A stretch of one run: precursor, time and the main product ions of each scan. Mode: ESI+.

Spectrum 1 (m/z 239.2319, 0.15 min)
105.0346  35
106.0351  8
117.0923  7
122.0488  8
142.9804  7
163.0745  100
164.0739  11
170.0930  9
194.0690  7
237.0437  8

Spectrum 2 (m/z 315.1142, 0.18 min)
105.0333  24
106.0343  6
123.0413  5
149.0589  100
150.0639  31
199.0779  5
251.1757  5
256.0833  5
275.0895  6
313.1401  6

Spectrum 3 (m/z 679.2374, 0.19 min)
199.0414  8
337.1024  68
338.1056  21
365.1331  100
366.1385  36
448.0292  9
484.5832  7
561.3975  8
564.0717  7
619.3585  7

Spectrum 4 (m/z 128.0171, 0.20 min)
96.0306  7
108.9609  7
110.0083  100
110.9689  6
111.0076  37
112.0040  28
116.9720  7
117.0473  7
126.0188  6
128.0182  86

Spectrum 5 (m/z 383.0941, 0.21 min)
149.0534  6
191.0098  5
203.0496  6
225.9671  5
255.0094  5
313.1994  6
318.0238  6
319.0163  5
331.2094  8
381.1093  100

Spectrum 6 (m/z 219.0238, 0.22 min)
98.9733  8
110.9754  6
161.0530  6
189.0143  6
191.0360  18
195.0443  7
200.0440  61
204.0543  5
209.0492  14
219.0254  100

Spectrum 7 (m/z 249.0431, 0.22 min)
102.0065  7
129.0031  10
130.9995  7
147.0145  7
159.0126  7
174.0303  7
189.0237  36
191.0349  8
231.0310  12
249.0445  100

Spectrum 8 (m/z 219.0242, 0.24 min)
98.9751  5
110.9743  7
128.9863  2
158.9951  5
191.0384  10
200.0430  32
201.0412  3
203.0489  3
209.0491  10
219.0260  100

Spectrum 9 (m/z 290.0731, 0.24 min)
170.9957  5
191.0373  8
200.0433  100
201.0489  12
202.0385  4
209.0492  17
249.0465  8
281.0708  7
290.0746  27

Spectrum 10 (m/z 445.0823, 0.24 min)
98.9741  37
158.9957  57
170.9942  29
265.0221  64
279.0384  100
283.0298  48
309.0476  94
339.0583  45
369.0685  32
399.0775  52

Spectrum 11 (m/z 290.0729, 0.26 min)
98.9748  5
170.9957  5
182.9951  6
191.0371  11
200.0433  100
201.0502  7
209.0493  10
219.0172  6
281.0681  7
290.0755  16

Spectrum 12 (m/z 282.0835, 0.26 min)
155.0180  14
163.0574  9
173.0276  10
183.0513  14
184.0479  11
192.0547  100
193.0551  28
203.0363  10
273.0796  9
282.0873  11

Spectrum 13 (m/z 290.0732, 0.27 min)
145.0468  5
158.9977  5
191.0377  7
200.0435  100
201.0493  12
202.0445  6
209.0487  8
272.1237  4
290.0737  15

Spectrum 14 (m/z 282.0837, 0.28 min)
143.0182  14
155.0192  13
183.0482  18
192.0548  100
193.0531  33
201.0582  12
203.0395  11
264.1059  9
273.0812  16
282.0871  24

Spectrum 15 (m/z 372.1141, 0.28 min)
183.0503  23
192.0536  77
193.0633  11
200.0417  13
245.0547  13
273.0807  22
281.0701  38
282.0873  100
283.0868  33
284.0908  11

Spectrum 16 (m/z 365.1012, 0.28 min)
153.0265  4
185.0416  5
200.0443  7
203.0511  8
215.0203  6
243.0692  4
272.0615  4
273.0841  10
281.0743  5
365.1056  100

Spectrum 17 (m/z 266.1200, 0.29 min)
126.0566  8
128.0707  15
146.0202  9
182.0825  8
200.0440  7
230.1048  12
248.1115  100
249.1140  11
250.0960  8
266.1223  86

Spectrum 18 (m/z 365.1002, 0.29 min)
127.0355  21
147.0334  15
173.0381  17
187.0597  22
200.0418  38
203.0525  24
265.0819  15
273.0784  100
275.0700  22
363.0666  19

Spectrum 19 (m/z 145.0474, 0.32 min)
97.0226  17
115.0361  16
124.0290  19
126.1035  37
127.0378  100
128.0825  31
129.0167  28
129.0632  17
143.0825  17
145.0481  32

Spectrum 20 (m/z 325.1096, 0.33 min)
97.0255  19
127.0386  60
130.0544  13
145.0488  87
148.0615  16
163.0579  100
164.0609  12
267.2598  13
285.2767  12
325.1100  23

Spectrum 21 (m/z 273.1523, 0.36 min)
145.0524  10
151.0211  10
153.0435  11
172.9964  9
241.0553  9
253.1286  14
255.1374  12
257.2436  9
271.1239  10
273.1543  100

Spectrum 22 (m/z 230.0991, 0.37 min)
124.0713  54
142.0863  75
149.0593  100
162.8977  38
169.0472  44
182.0862  36
188.0156  38
194.0826  60
212.0998  44
230.1018  96

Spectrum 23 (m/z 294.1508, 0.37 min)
112.0872  9
129.1153  9
130.0478  22
203.0468  12
207.0330  9
230.1350  12
258.1346  10
275.0061  12
276.1431  100
277.1463  13

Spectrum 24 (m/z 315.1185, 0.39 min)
105.0311  26
149.0587  100
150.0620  14
156.1372  8
179.1989  8
182.0879  13
196.0155  8
214.0602  9
240.0963  9
280.1581  8

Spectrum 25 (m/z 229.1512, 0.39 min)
109.1042  7
133.1013  7
142.0145  7
142.0829  15
149.0590  21
171.0018  7
209.1538  12
211.0932  11
227.0912  9
229.1526  100

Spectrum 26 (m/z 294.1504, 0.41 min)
100.1079  8
161.0669  10
212.1257  12
230.1386  8
247.0714  12
248.1477  13
258.1313  19
276.1429  100
277.1426  29
294.1506  44

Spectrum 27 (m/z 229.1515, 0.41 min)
137.0577  19
149.0595  41
153.0903  11
167.0680  18
177.0535  13
209.0777  12
210.0805  10
212.0938  17
227.0851  14
229.1526  100

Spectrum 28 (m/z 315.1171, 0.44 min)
105.0317  16
149.0591  100
150.0633  20
159.9700  5
164.9655  5
235.0645  5
271.0587  5
279.0491  8
293.2015  5
295.0427  5

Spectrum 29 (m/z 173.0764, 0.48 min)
97.0678  5
109.0670  7
111.0790  12
137.0303  6
143.0326  6
153.0919  7
155.1058  6
156.0646  7
171.0980  9
173.0773  100

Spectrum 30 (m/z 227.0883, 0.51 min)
105.0311  8
121.0636  12
123.0431  9
137.0579  10
149.0582  29
167.0694  100
177.0540  51
209.0799  42
211.0965  13
227.0899  71

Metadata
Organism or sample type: Homo sapiens
MS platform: maXis
Study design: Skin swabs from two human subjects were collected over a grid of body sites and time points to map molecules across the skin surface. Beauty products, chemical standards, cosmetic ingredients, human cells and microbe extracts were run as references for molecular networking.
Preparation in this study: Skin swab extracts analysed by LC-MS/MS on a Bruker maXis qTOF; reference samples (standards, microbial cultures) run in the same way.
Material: skin swab
Study: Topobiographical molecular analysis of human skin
